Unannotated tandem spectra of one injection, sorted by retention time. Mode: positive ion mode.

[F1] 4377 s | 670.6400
ion 370.370: 22 | ion 371.398: 13 | ion 414.332: 15 | ion 482.389: 12 | ion 607.580: 16 | ion 610.598: 11 | ion 634.593: 11 | ion 635.572: 16 | ion 652.551: 100 | ion 653.493: 42

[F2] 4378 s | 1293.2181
ion 1041.652: 38 | ion 1042.892: 24 | ion 1111.076: 11 | ion 1136.244: 11 | ion 1232.613: 15 | ion 1234.484: 16 | ion 1249.206: 16 | ion 1264.117: 10 | ion 1276.202: 100 | ion 1277.184: 20

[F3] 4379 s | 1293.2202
ion 789.858: 9 | ion 840.703: 9 | ion 1041.866: 29 | ion 1083.873: 9 | ion 1193.273: 9 | ion 1234.216: 9 | ion 1235.172: 11 | ion 1251.151: 11 | ion 1274.493: 15 | ion 1275.314: 100

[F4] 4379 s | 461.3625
ion 85.116: 29 | ion 99.083: 31 | ion 141.131: 64 | ion 148.987: 11 | ion 155.089: 51 | ion 289.100: 100 | ion 303.167: 72 | ion 307.182: 31 | ion 321.195: 30 | ion 443.341: 20

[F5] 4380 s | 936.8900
ion 578.582: 46 | ion 606.613: 52 | ion 607.631: 54 | ion 634.660: 68 | ion 635.644: 100 | ion 636.666: 82 | ion 637.648: 74 | ion 662.655: 50 | ion 663.688: 70 | ion 919.913: 39

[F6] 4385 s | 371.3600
ion 116.968: 25 | ion 118.984: 3 | ion 159.015: 2 | ion 192.897: 3 | ion 195.036: 100 | ion 268.950: 8 | ion 310.997: 7 | ion 329.008: 5 | ion 353.044: 2 | ion 371.359: 52

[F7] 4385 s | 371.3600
ion 195.023: 24 | ion 204.246: 19 | ion 244.215: 34 | ion 245.199: 22 | ion 258.233: 21 | ion 259.233: 35 | ion 260.268: 25 | ion 288.247: 20 | ion 329.026: 100 | ion 353.156: 23

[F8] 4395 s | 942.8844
ion 603.712: 6 | ion 784.937: 6 | ion 811.797: 7 | ion 855.377: 12 | ion 868.663: 10 | ion 883.075: 13 | ion 907.000: 10 | ion 908.211: 7 | ion 925.026: 100 | ion 926.052: 44

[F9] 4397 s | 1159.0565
ion 575.672: 12 | ion 577.597: 67 | ion 601.634: 11 | ion 603.614: 100 | ion 605.608: 40 | ion 857.931: 40 | ion 859.860: 99 | ion 885.870: 83 | ion 1141.142: 12 | ion 1142.237: 14

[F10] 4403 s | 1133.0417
ion 575.550: 24 | ion 577.575: 100 | ion 579.571: 32 | ion 603.574: 29 | ion 605.645: 32 | ion 831.898: 39 | ion 833.964: 29 | ion 859.962: 67 | ion 1115.065: 59 | ion 1116.143: 29

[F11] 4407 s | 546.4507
ion 447.311: 100 | ion 448.144: 2 | ion 483.432: 3 | ion 488.404: 2 | ion 490.461: 2 | ion 510.012: 2 | ion 511.462: 4 | ion 527.725: 4 | ion 528.458: 17 | ion 529.373: 26

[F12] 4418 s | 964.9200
ion 577.603: 32 | ion 578.517: 80 | ion 579.521: 73 | ion 607.637: 19 | ion 663.669: 35 | ion 664.717: 65 | ion 665.624: 75 | ion 690.685: 69 | ion 691.664: 100 | ion 947.876: 36

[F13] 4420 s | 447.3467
ion 99.110: 15 | ion 139.963: 1 | ion 141.077: 68 | ion 148.994: 5 | ion 287.722: 1 | ion 289.081: 100 | ion 290.073: 1 | ion 307.154: 29 | ion 307.959: 1

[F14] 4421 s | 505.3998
ion 281.018: 9 | ion 417.221: 9 | ion 445.403: 10 | ion 447.318: 9 | ion 459.424: 9 | ion 460.354: 12 | ion 469.434: 15 | ion 487.397: 100 | ion 488.300: 22 | ion 497.193: 16

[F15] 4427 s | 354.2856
ion 100.135: 1 | ion 103.061: 100 | ion 175.077: 67 | ion 175.832: 2 | ion 335.249: 2 | ion 337.263: 30

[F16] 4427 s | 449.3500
ion 85.102: 23 | ion 99.086: 22 | ion 141.064: 71 | ion 142.093: 55 | ion 289.304: 32 | ion 290.186: 86 | ion 291.155: 100 | ion 308.186: 26 | ion 309.241: 28 | ion 431.338: 54

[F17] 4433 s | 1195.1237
ion 531.584: 5 | ion 960.099: 5 | ion 1021.948: 5 | ion 1096.192: 8 | ion 1135.404: 7 | ion 1137.360: 5 | ion 1149.220: 5 | ion 1176.342: 15 | ion 1177.272: 29 | ion 1178.235: 100

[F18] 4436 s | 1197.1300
ion 618.003: 5 | ion 1023.143: 8 | ion 1136.546: 10 | ion 1137.344: 7 | ion 1160.697: 7 | ion 1161.448: 5 | ion 1162.105: 5 | ion 1178.390: 13 | ion 1179.266: 47 | ion 1180.166: 100

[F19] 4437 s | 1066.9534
ion 653.553: 9 | ion 681.661: 9 | ion 717.818: 19 | ion 745.823: 13 | ion 767.951: 7 | ion 1025.115: 9 | ion 1032.044: 11 | ion 1048.567: 24 | ion 1049.277: 54 | ion 1050.045: 100

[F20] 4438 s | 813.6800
ion 183.939: 100 | ion 627.698: 3 | ion 628.578: 13 | ion 753.614: 6 | ion 754.751: 2 | ion 755.605: 4 | ion 777.765: 4 | ion 794.943: 9 | ion 795.772: 53 | ion 796.787: 7

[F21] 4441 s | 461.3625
ion 85.101: 27 | ion 99.099: 34 | ion 141.073: 61 | ion 148.963: 8 | ion 155.076: 47 | ion 289.067: 100 | ion 303.084: 90 | ion 307.143: 35 | ion 321.180: 29 | ion 443.382: 20

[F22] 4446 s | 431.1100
ion 125.092: 4 | ion 208.971: 11 | ion 237.031: 88 | ion 318.927: 51 | ion 320.893: 100 | ion 343.040: 23 | ion 371.124: 8 | ion 412.354: 7 | ion 413.343: 23 | ion 414.327: 7

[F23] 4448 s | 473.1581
ion 100.112: 3 | ion 103.076: 4 | ion 109.100: 1 | ion 116.968: 17 | ion 195.036: 100 | ion 237.083: 35 | ion 361.158: 5 | ion 403.108: 1 | ion 414.390: 1 | ion 417.220: 7

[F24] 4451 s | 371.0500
ion 128.969: 19 | ion 146.980: 18 | ion 195.049: 20 | ion 241.209: 18 | ion 259.197: 53 | ion 294.930: 9 | ion 311.061: 13 | ion 328.982: 100 | ion 353.197: 36 | ion 355.143: 34

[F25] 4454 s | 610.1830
ion 100.112: 7 | ion 149.045: 16 | ion 221.085: 27 | ion 239.095: 12 | ion 281.052: 16 | ion 285.010: 29 | ion 299.062: 20 | ion 355.070: 100 | ion 400.985: 10 | ion 415.037: 9

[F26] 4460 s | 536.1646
ion 100.112: 14 | ion 149.045: 62 | ion 167.056: 14 | ion 221.085: 13 | ion 281.052: 83 | ion 299.062: 100 | ion 344.977: 26 | ion 359.029: 15 | ion 415.037: 40 | ion 417.858: 11

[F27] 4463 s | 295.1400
ion 123.050: 7 | ion 149.095: 8 | ion 221.126: 5 | ion 235.209: 12 | ion 237.086: 38 | ion 249.269: 7 | ion 253.209: 6 | ion 259.177: 13 | ion 277.188: 100 | ion 278.122: 7

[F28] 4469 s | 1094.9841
ion 773.848: 10 | ion 774.969: 21 | ion 938.049: 7 | ion 1008.547: 10 | ion 1034.220: 6 | ion 1036.192: 12 | ion 1037.105: 9 | ion 1060.264: 7 | ion 1078.119: 100 | ion 1079.047: 78

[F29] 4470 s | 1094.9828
ion 774.009: 20 | ion 795.761: 12 | ion 1034.942: 29 | ion 1037.520: 9 | ion 1058.938: 12 | ion 1060.907: 11 | ion 1076.560: 39 | ion 1077.197: 100 | ion 1078.054: 69 | ion 1078.878: 12

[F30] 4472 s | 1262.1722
ion 415.495: 4 | ion 545.660: 4 | ion 681.711: 6 | ion 749.787: 5 | ion 885.923: 4 | ion 1021.925: 5 | ion 1090.130: 5 | ion 1164.156: 8 | ion 1245.491: 14 | ion 1246.238: 100

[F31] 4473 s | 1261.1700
ion 717.706: 6 | ion 949.215: 7 | ion 1080.895: 9 | ion 1201.312: 18 | ion 1205.114: 7 | ion 1219.283: 7 | ion 1226.259: 7 | ion 1243.354: 100 | ion 1244.321: 13 | ion 1244.943: 6

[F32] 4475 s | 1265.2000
ion 328.066: 3 | ion 490.783: 3 | ion 642.455: 4 | ion 838.061: 3 | ion 887.914: 4 | ion 1092.060: 4 | ion 1192.343: 4 | ion 1205.174: 3 | ion 1247.395: 17 | ion 1248.314: 100

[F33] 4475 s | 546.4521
ion 416.326: 3 | ion 447.355: 100 | ion 448.119: 2 | ion 486.396: 5 | ion 488.472: 3 | ion 490.446: 2 | ion 511.325: 5 | ion 527.535: 3 | ion 528.494: 24 | ion 529.419: 27

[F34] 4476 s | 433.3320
ion 85.103: 29 | ion 127.037: 56 | ion 141.055: 63 | ion 148.949: 18 | ion 275.042: 100 | ion 289.066: 94 | ion 293.102: 32 | ion 307.160: 25 | ion 320.897: 31 | ion 322.869: 22

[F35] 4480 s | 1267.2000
ion 533.584: 7 | ion 757.826: 7 | ion 776.162: 8 | ion 923.101: 7 | ion 1075.275: 10 | ion 1207.034: 7 | ion 1222.775: 11 | ion 1231.313: 8 | ion 1249.294: 46 | ion 1250.340: 100

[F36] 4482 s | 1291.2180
ion 389.231: 6 | ion 1189.302: 5 | ion 1191.425: 6 | ion 1217.379: 5 | ion 1231.434: 9 | ion 1248.258: 5 | ion 1249.235: 6 | ion 1255.450: 11 | ion 1273.293: 100 | ion 1274.348: 19

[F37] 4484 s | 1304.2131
ion 630.033: 9 | ion 1017.969: 6 | ion 1179.560: 6 | ion 1229.399: 6 | ion 1242.169: 10 | ion 1245.384: 17 | ion 1269.460: 13 | ion 1275.569: 7 | ion 1287.349: 100 | ion 1288.361: 19

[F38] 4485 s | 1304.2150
ion 1184.910: 11 | ion 1190.251: 11 | ion 1216.512: 21 | ion 1244.362: 21 | ion 1260.470: 29 | ion 1262.418: 10 | ion 1268.342: 18 | ion 1285.718: 16 | ion 1286.501: 100 | ion 1287.501: 27

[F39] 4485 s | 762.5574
ion 100.112: 73 | ion 125.000: 3 | ion 184.074: 100 | ion 185.077: 4 | ion 186.077: 1 | ion 495.266: 8 | ion 551.328: 11 | ion 607.391: 6 | ion 663.456: 1

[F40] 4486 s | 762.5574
ion 183.971: 27 | ion 283.027: 3 | ion 505.146: 3 | ion 577.762: 2 | ion 607.418: 9 | ion 663.453: 100 | ion 717.752: 2 | ion 743.885: 2 | ion 744.691: 13 | ion 745.798: 10

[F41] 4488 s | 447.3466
ion 85.112: 17 | ion 99.104: 16 | ion 141.057: 70 | ion 149.017: 6 | ion 167.094: 1 | ion 287.982: 3 | ion 289.114: 100 | ion 307.189: 34

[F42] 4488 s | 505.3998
ion 283.242: 8 | ion 445.330: 15 | ion 447.415: 9 | ion 459.508: 6 | ion 460.350: 9 | ion 469.536: 8 | ion 470.399: 6 | ion 486.495: 6 | ion 487.457: 100 | ion 488.493: 17

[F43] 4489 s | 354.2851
ion 103.045: 100 | ion 175.051: 67 | ion 335.061: 1 | ion 336.338: 8 | ion 337.222: 30

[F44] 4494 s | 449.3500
ion 86.112: 11 | ion 141.100: 77 | ion 142.113: 55 | ion 143.111: 16 | ion 289.091: 38 | ion 290.172: 100 | ion 291.137: 90 | ion 308.278: 31 | ion 309.199: 32 | ion 431.390: 66

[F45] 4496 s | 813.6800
ion 184.026: 100 | ion 628.690: 10 | ion 726.026: 2 | ion 753.706: 6 | ion 755.564: 3 | ion 767.857: 2 | ion 769.901: 2 | ion 795.134: 4 | ion 795.800: 44 | ion 796.822: 7

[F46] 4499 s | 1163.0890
ion 861.848: 100 | ion 862.841: 2 | ion 863.894: 2 | ion 889.885: 84 | ion 891.144: 2 | ion 917.908: 5 | ion 1104.236: 1 | ion 1120.100: 1 | ion 1145.292: 7 | ion 1146.238: 2

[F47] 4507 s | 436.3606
ion 100.056: 57 | ion 322.742: 4 | ion 323.988: 3 | ion 324.845: 5 | ion 337.295: 4 | ion 376.292: 3 | ion 390.134: 4 | ion 391.278: 100 | ion 418.293: 22 | ion 419.321: 8

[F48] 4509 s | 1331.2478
ion 409.454: 6 | ion 818.347: 5 | ion 1159.243: 9 | ion 1233.242: 9 | ion 1272.536: 4 | ion 1274.436: 4 | ion 1313.626: 7 | ion 1314.493: 17 | ion 1315.335: 100 | ion 1316.217: 4

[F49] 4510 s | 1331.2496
ion 409.407: 5 | ion 551.588: 6 | ion 873.852: 5 | ion 885.916: 7 | ion 892.061: 5 | ion 1158.151: 6 | ion 1204.304: 5 | ion 1232.227: 9 | ion 1313.398: 9 | ion 1314.288: 100

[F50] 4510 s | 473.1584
ion 100.112: 3 | ion 103.076: 3 | ion 116.968: 27 | ion 134.978: 2 | ion 167.157: 1 | ion 195.036: 100 | ion 237.083: 22 | ion 361.156: 6 | ion 417.220: 4 | ion 423.422: 1

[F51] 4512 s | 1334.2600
ion 328.291: 5 | ion 491.569: 7 | ion 698.002: 5 | ion 1024.113: 5 | ion 1038.104: 5 | ion 1092.783: 7 | ion 1274.321: 14 | ion 1315.437: 11 | ion 1316.461: 24 | ion 1317.367: 100

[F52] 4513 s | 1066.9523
ion 537.546: 20 | ion 603.557: 8 | ion 617.734: 6 | ion 793.830: 45 | ion 899.838: 8 | ion 1007.164: 10 | ion 1009.187: 7 | ion 1048.238: 9 | ion 1049.057: 59 | ion 1050.028: 100

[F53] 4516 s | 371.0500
ion 116.968: 14 | ion 118.984: 2 | ion 159.015: 3 | ion 192.897: 2 | ion 195.036: 100 | ion 268.950: 8 | ion 310.997: 10 | ion 329.008: 11 | ion 353.044: 5 | ion 371.055: 6

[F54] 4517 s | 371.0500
ion 128.983: 19 | ion 146.961: 19 | ion 194.992: 25 | ion 241.211: 18 | ion 259.130: 63 | ion 294.959: 12 | ion 328.972: 100 | ion 352.253: 12 | ion 353.185: 44 | ion 355.041: 30

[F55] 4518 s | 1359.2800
ion 735.012: 28 | ion 1064.785: 23 | ion 1191.398: 22 | ion 1206.159: 41 | ion 1220.005: 41 | ion 1223.454: 28 | ion 1232.753: 25 | ion 1242.494: 25 | ion 1338.328: 23 | ion 1342.747: 100

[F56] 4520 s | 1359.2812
ion 446.377: 8 | ion 841.297: 7 | ion 898.895: 9 | ion 1063.224: 16 | ion 1158.391: 14 | ion 1185.260: 12 | ion 1203.346: 8 | ion 1271.430: 13 | ion 1301.446: 34 | ion 1341.321: 100

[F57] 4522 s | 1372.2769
ion 426.318: 17 | ion 1117.224: 21 | ion 1169.428: 17 | ion 1204.207: 14 | ion 1313.120: 13 | ion 1314.695: 29 | ion 1330.601: 22 | ion 1355.519: 100 | ion 1356.601: 37 | ion 1357.235: 13

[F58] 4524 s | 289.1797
ion 88.074: 10 | ion 107.142: 19 | ion 227.238: 8 | ion 229.117: 37 | ion 230.041: 10 | ion 243.266: 10 | ion 247.168: 15 | ion 261.274: 8 | ion 271.207: 100 | ion 272.149: 31

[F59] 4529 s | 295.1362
ion 123.064: 6 | ion 137.132: 6 | ion 149.099: 7 | ion 235.160: 14 | ion 237.052: 35 | ion 249.289: 8 | ion 253.138: 9 | ion 259.241: 15 | ion 277.145: 100 | ion 278.189: 6

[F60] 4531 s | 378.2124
ion 99.042: 19 | ion 100.066: 22 | ion 123.111: 15 | ion 318.218: 14 | ion 333.259: 15 | ion 342.226: 15 | ion 343.264: 21 | ion 359.347: 18 | ion 360.298: 100 | ion 361.245: 43

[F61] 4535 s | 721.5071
ion 100.112: 11 | ion 184.073: 100 | ion 185.077: 14 | ion 241.858: 4 | ion 301.703: 4 | ion 388.292: 5 | ion 549.314: 7 | ion 688.739: 4 | ion 702.719: 4 | ion 703.743: 5

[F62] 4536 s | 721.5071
ion 184.051: 20 | ion 591.519: 15 | ion 595.472: 7 | ion 661.583: 51 | ion 663.606: 11 | ion 676.648: 12 | ion 685.710: 17 | ion 702.861: 21 | ion 703.674: 100 | ion 704.517: 29

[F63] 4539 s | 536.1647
ion 100.112: 13 | ion 149.045: 71 | ion 167.055: 15 | ion 221.084: 14 | ion 281.051: 82 | ion 299.062: 100 | ion 344.976: 39 | ion 359.028: 15 | ion 415.037: 14 | ion 417.857: 19

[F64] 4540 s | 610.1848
ion 100.112: 8 | ion 149.045: 16 | ion 221.084: 27 | ion 239.095: 13 | ion 281.051: 16 | ion 285.010: 32 | ion 299.062: 19 | ion 355.070: 100 | ion 400.985: 12 | ion 415.038: 10

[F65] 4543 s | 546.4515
ion 156.185: 2 | ion 447.309: 100 | ion 448.159: 2 | ion 455.406: 1 | ion 483.463: 1 | ion 487.366: 1 | ion 488.493: 4 | ion 511.484: 2 | ion 528.457: 12 | ion 529.469: 17

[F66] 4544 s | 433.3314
ion 85.111: 30 | ion 127.063: 50 | ion 141.030: 62 | ion 148.991: 20 | ion 275.043: 90 | ion 289.045: 100 | ion 293.098: 28 | ion 307.129: 26 | ion 320.856: 36 | ion 322.880: 28

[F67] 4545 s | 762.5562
ion 100.112: 98 | ion 125.000: 3 | ion 184.074: 100 | ion 185.077: 4 | ion 186.078: 1 | ion 495.267: 10 | ion 551.329: 15 | ion 607.392: 9 | ion 663.453: 2

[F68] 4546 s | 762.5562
ion 183.969: 23 | ion 185.044: 1 | ion 577.587: 2 | ion 607.370: 7 | ion 663.470: 100 | ion 664.451: 3 | ion 702.691: 1 | ion 744.091: 4 | ion 744.765: 11 | ion 745.816: 5

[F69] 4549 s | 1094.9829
ion 347.299: 6 | ion 537.552: 11 | ion 793.765: 22 | ion 821.852: 20 | ion 1035.153: 6 | ion 1036.309: 6 | ion 1053.266: 4 | ion 1076.294: 24 | ion 1077.177: 60 | ion 1078.003: 100

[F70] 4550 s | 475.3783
ion 141.087: 18 | ion 155.071: 13 | ion 238.004: 11 | ion 289.162: 29 | ion 303.234: 19 | ion 307.215: 17 | ion 317.237: 17 | ion 321.173: 12 | ion 419.203: 100 | ion 457.420: 54

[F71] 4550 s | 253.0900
ion 100.112: 7 | ion 108.927: 44 | ion 116.968: 4 | ion 126.937: 13 | ion 132.963: 16 | ion 150.974: 5 | ion 168.984: 100 | ion 195.036: 4 | ion 211.031: 20 | ion 235.168: 4

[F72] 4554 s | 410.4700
ion 100.089: 22 | ion 217.060: 10 | ion 311.270: 10 | ion 350.283: 23 | ion 352.313: 8 | ion 365.344: 9 | ion 369.207: 8 | ion 374.449: 13 | ion 392.337: 100 | ion 393.346: 54

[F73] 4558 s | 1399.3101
ion 345.376: 16 | ion 381.270: 29 | ion 770.739: 16 | ion 1104.170: 17 | ion 1145.991: 14 | ion 1267.997: 16 | ion 1272.341: 22 | ion 1357.589: 13 | ion 1381.307: 32 | ion 1382.359: 100

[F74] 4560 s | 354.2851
ion 100.122: 2 | ion 103.065: 100 | ion 175.062: 70 | ion 296.200: 1 | ion 335.253: 1 | ion 336.321: 7 | ion 337.227: 33

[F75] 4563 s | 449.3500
ion 85.112: 24 | ion 141.055: 79 | ion 142.081: 56 | ion 143.048: 17 | ion 289.106: 31 | ion 290.104: 90 | ion 291.106: 100 | ion 308.210: 26 | ion 309.214: 42 | ion 431.411: 68

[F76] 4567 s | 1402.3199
ion 326.152: 23 | ion 1146.710: 20 | ion 1214.308: 33 | ion 1228.155: 25 | ion 1230.376: 23 | ion 1342.556: 31 | ion 1347.717: 22 | ion 1358.631: 22 | ion 1384.596: 91 | ion 1385.726: 100

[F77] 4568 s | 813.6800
ion 184.000: 100 | ion 381.328: 1 | ion 628.640: 9 | ion 673.620: 1 | ion 753.634: 2 | ion 754.725: 3 | ion 755.808: 4 | ion 795.009: 6 | ion 795.787: 41 | ion 796.697: 3

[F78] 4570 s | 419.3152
ion 100.112: 18 | ion 101.116: 6 | ion 109.102: 5 | ion 123.082: 3 | ion 149.023: 100 | ion 218.073: 3 | ion 254.759: 3 | ion 304.931: 3 | ion 360.839: 22 | ion 361.019: 10

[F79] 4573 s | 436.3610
ion 100.086: 69 | ion 322.859: 4 | ion 324.095: 3 | ion 324.916: 5 | ion 337.213: 5 | ion 376.290: 4 | ion 391.271: 100 | ion 417.472: 4 | ion 418.354: 22 | ion 419.361: 7

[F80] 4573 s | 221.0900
ion 90.953: 2 | ion 102.953: 4 | ion 104.968: 9 | ion 116.968: 6 | ion 118.984: 77 | ion 132.999: 5 | ion 136.994: 2 | ion 161.031: 48 | ion 179.041: 17 | ion 221.088: 100

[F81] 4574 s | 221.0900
ion 123.107: 9 | ion 161.158: 31 | ion 163.154: 16 | ion 164.203: 6 | ion 165.132: 16 | ion 175.220: 11 | ion 179.047: 13 | ion 193.242: 10 | ion 203.129: 100 | ion 204.125: 10

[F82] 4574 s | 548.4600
ion 95.086: 5 | ion 97.066: 3 | ion 97.101: 4 | ion 100.112: 100 | ion 101.116: 12 | ion 109.101: 3 | ion 111.117: 3 | ion 123.080: 5 | ion 305.139: 3 | ion 306.144: 3

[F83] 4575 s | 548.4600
ion 305.134: 17 | ion 306.022: 30 | ion 418.348: 18 | ion 448.388: 26 | ion 449.384: 68 | ion 475.428: 20 | ion 503.124: 21 | ion 513.306: 19 | ion 530.415: 100 | ion 531.431: 60

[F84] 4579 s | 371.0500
ion 106.086: 3 | ion 116.968: 14 | ion 159.015: 3 | ion 192.898: 2 | ion 195.036: 100 | ion 268.950: 8 | ion 310.997: 9 | ion 329.008: 11 | ion 353.044: 4 | ion 371.055: 5

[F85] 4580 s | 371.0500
ion 129.036: 24 | ion 147.029: 17 | ion 194.925: 21 | ion 241.054: 27 | ion 259.183: 86 | ion 311.159: 14 | ion 328.971: 100 | ion 352.210: 13 | ion 353.160: 43 | ion 355.091: 36

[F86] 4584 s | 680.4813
ion 606.500: 5 | ion 608.533: 4 | ion 617.599: 4 | ion 620.505: 5 | ion 623.703: 8 | ion 624.470: 29 | ion 644.617: 4 | ion 645.445: 4 | ion 662.460: 100 | ion 663.432: 22

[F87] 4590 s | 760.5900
ion 184.025: 100 | ion 281.045: 18 | ion 283.040: 11 | ion 429.154: 8 | ion 431.187: 9 | ion 503.167: 10 | ion 504.194: 11 | ion 505.189: 23 | ion 742.772: 31 | ion 743.763: 12

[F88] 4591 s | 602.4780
ion 156.078: 29 | ion 447.423: 11 | ion 485.360: 12 | ion 542.456: 13 | ion 544.507: 22 | ion 556.591: 12 | ion 583.651: 16 | ion 584.509: 100 | ion 585.488: 43 | ion 593.454: 12

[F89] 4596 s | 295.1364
ion 123.049: 7 | ion 137.158: 6 | ion 149.165: 7 | ion 235.122: 20 | ion 237.016: 68 | ion 249.267: 8 | ion 259.125: 15 | ion 267.216: 7 | ion 277.107: 100 | ion 278.171: 10

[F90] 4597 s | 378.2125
ion 97.110: 14 | ion 99.070: 17 | ion 100.058: 22 | ion 110.971: 16 | ion 115.053: 14 | ion 315.071: 19 | ion 318.253: 22 | ion 343.261: 21 | ion 360.268: 100 | ion 361.276: 69

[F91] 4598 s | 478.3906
ion 379.353: 4 | ion 415.257: 2 | ion 418.509: 2 | ion 419.384: 2 | ion 420.328: 2 | ion 433.304: 100 | ion 442.497: 2 | ion 443.425: 3 | ion 460.401: 22 | ion 461.443: 5

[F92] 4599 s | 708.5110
ion 95.086: 2 | ion 100.112: 5 | ion 123.079: 1 | ion 184.073: 9 | ion 233.190: 2 | ion 383.142: 2 | ion 439.204: 18 | ion 495.266: 100 | ion 551.327: 48 | ion 607.391: 10

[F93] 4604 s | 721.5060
ion 100.113: 11 | ion 105.111: 4 | ion 123.081: 4 | ion 184.073: 100 | ion 185.077: 11 | ion 185.895: 4 | ion 200.877: 4 | ion 329.672: 4 | ion 432.941: 4 | ion 558.424: 4

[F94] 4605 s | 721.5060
ion 184.145: 34 | ion 433.238: 15 | ion 661.605: 80 | ion 663.576: 14 | ion 664.504: 17 | ion 685.688: 16 | ion 687.486: 19 | ion 702.771: 24 | ion 703.673: 100 | ion 704.709: 44

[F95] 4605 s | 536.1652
ion 100.112: 15 | ion 149.045: 61 | ion 167.055: 13 | ion 281.052: 85 | ion 299.062: 100 | ion 344.977: 25 | ion 359.029: 15 | ion 415.037: 51 | ion 417.857: 15 | ion 476.871: 13

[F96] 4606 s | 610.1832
ion 100.112: 8 | ion 149.045: 16 | ion 221.084: 29 | ion 239.095: 12 | ion 281.051: 15 | ion 285.010: 28 | ion 299.062: 19 | ion 355.070: 100 | ion 400.985: 9 | ion 415.037: 10

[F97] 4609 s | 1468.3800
ion 558.510: 30 | ion 578.973: 42 | ion 692.564: 37 | ion 734.697: 33 | ion 767.798: 18 | ion 1019.949: 33 | ion 1300.147: 18 | ion 1380.130: 57 | ion 1406.095: 28 | ion 1451.296: 100

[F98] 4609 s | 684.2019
ion 149.045: 38 | ion 221.084: 33 | ion 225.043: 37 | ion 239.095: 17 | ion 285.010: 26 | ion 299.063: 15 | ion 341.019: 72 | ion 355.070: 49 | ion 359.029: 100 | ion 429.088: 17

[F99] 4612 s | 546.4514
ion 141.075: 2 | ion 405.378: 2 | ion 416.244: 2 | ion 447.296: 100 | ion 448.297: 3 | ion 483.304: 2 | ion 486.426: 2 | ion 488.360: 1 | ion 528.549: 15 | ion 529.383: 19

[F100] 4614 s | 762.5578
ion 100.112: 100 | ion 125.000: 2 | ion 184.073: 96 | ion 185.077: 3 | ion 186.078: 2 | ion 495.266: 8 | ion 551.329: 14 | ion 607.392: 12 | ion 663.451: 3

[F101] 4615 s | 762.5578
ion 183.971: 21 | ion 283.080: 1 | ion 506.294: 1 | ion 577.620: 1 | ion 607.403: 9 | ion 663.462: 100 | ion 664.406: 2 | ion 702.675: 1 | ion 744.717: 10 | ion 745.642: 3

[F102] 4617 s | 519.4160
ion 420.315: 15 | ion 459.304: 15 | ion 461.427: 14 | ion 473.405: 10 | ion 474.416: 13 | ion 483.388: 15 | ion 500.470: 11 | ion 501.429: 100 | ion 502.408: 31 | ion 503.225: 9

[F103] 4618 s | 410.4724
ion 100.061: 18 | ion 216.997: 12 | ion 311.268: 10 | ion 350.322: 24 | ion 352.235: 9 | ion 365.328: 8 | ion 369.222: 9 | ion 374.326: 13 | ion 392.303: 100 | ion 393.275: 35

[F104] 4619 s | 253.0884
ion 100.112: 7 | ion 108.927: 66 | ion 116.968: 7 | ion 126.937: 14 | ion 132.963: 20 | ion 150.974: 5 | ion 168.984: 100 | ion 195.036: 5 | ion 195.101: 4 | ion 211.031: 18

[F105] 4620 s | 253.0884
ion 168.995: 7 | ion 177.134: 4 | ion 179.042: 5 | ion 193.017: 13 | ion 195.015: 14 | ion 207.238: 9 | ion 210.962: 100 | ion 217.130: 11 | ion 235.164: 47 | ion 236.012: 4

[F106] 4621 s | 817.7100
ion 184.009: 100 | ion 184.982: 15 | ion 186.060: 5 | ion 757.546: 5 | ion 758.509: 3 | ion 773.773: 3 | ion 782.033: 6 | ion 798.877: 8 | ion 799.817: 41 | ion 800.850: 7

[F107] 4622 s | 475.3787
ion 99.130: 12 | ion 141.028: 15 | ion 169.212: 14 | ion 288.979: 24 | ion 303.168: 27 | ion 317.101: 21 | ion 415.132: 18 | ion 419.208: 100 | ion 457.330: 74 | ion 458.336: 13

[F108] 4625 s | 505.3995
ion 123.076: 13 | ion 241.219: 10 | ion 283.254: 11 | ion 446.658: 10 | ion 447.389: 19 | ion 449.315: 13 | ion 486.538: 13 | ion 487.504: 100 | ion 488.248: 39 | ion 496.975: 29

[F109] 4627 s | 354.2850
ion 100.095: 2 | ion 103.039: 100 | ion 119.017: 1 | ion 175.061: 66 | ion 335.220: 2 | ion 336.382: 7 | ion 337.232: 31

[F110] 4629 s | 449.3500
ion 85.092: 28 | ion 100.062: 16 | ion 141.061: 93 | ion 142.096: 72 | ion 289.199: 36 | ion 290.203: 100 | ion 291.179: 82 | ion 308.185: 25 | ion 309.214: 38 | ion 431.417: 79

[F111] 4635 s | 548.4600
ion 95.086: 3 | ion 100.112: 100 | ion 101.115: 12 | ion 123.081: 4 | ion 183.836: 2 | ion 297.166: 2 | ion 305.140: 3 | ion 433.922: 2 | ion 437.127: 2 | ion 530.471: 3

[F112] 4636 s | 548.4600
ion 306.245: 13 | ion 418.294: 13 | ion 448.421: 31 | ion 449.395: 49 | ion 475.428: 21 | ion 488.406: 17 | ion 490.208: 22 | ion 493.181: 17 | ion 530.382: 100 | ion 531.456: 56

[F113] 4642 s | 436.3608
ion 100.099: 58 | ion 323.036: 4 | ion 324.064: 3 | ion 324.915: 5 | ion 337.150: 4 | ion 376.209: 4 | ion 391.271: 100 | ion 400.380: 3 | ion 418.380: 17 | ion 419.292: 10

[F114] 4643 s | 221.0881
ion 90.953: 3 | ion 102.953: 5 | ion 104.968: 12 | ion 116.968: 9 | ion 118.984: 100 | ion 133.000: 5 | ion 136.995: 2 | ion 161.031: 47 | ion 179.042: 20 | ion 221.088: 67

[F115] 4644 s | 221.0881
ion 137.139: 10 | ion 151.011: 9 | ion 161.037: 32 | ion 163.159: 12 | ion 164.132: 8 | ion 165.158: 11 | ion 175.170: 13 | ion 179.203: 15 | ion 193.206: 11 | ion 203.168: 100

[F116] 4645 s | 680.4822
ion 568.403: 6 | ion 606.451: 10 | ion 608.372: 6 | ion 617.635: 5 | ion 622.340: 6 | ion 623.468: 8 | ion 624.481: 32 | ion 645.605: 9 | ion 662.448: 100 | ion 663.481: 24

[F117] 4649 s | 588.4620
ion 142.025: 39 | ion 281.009: 10 | ion 447.490: 11 | ion 488.507: 8 | ion 528.386: 28 | ion 530.274: 16 | ion 543.498: 8 | ion 553.249: 14 | ion 570.475: 100 | ion 571.477: 54

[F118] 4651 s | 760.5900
ion 184.022: 100 | ion 281.041: 12 | ion 282.046: 11 | ion 283.094: 11 | ion 431.073: 7 | ion 503.220: 6 | ion 504.232: 7 | ion 505.191: 19 | ion 742.576: 29 | ion 743.495: 9

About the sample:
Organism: Mus musculus
Mass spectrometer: LTQ Orbitrap Velos
Sample: time: 4 days; material: lung; method: lipidomics LC-MS/MS positive mode, LTQ Orbitrap Velos
Title: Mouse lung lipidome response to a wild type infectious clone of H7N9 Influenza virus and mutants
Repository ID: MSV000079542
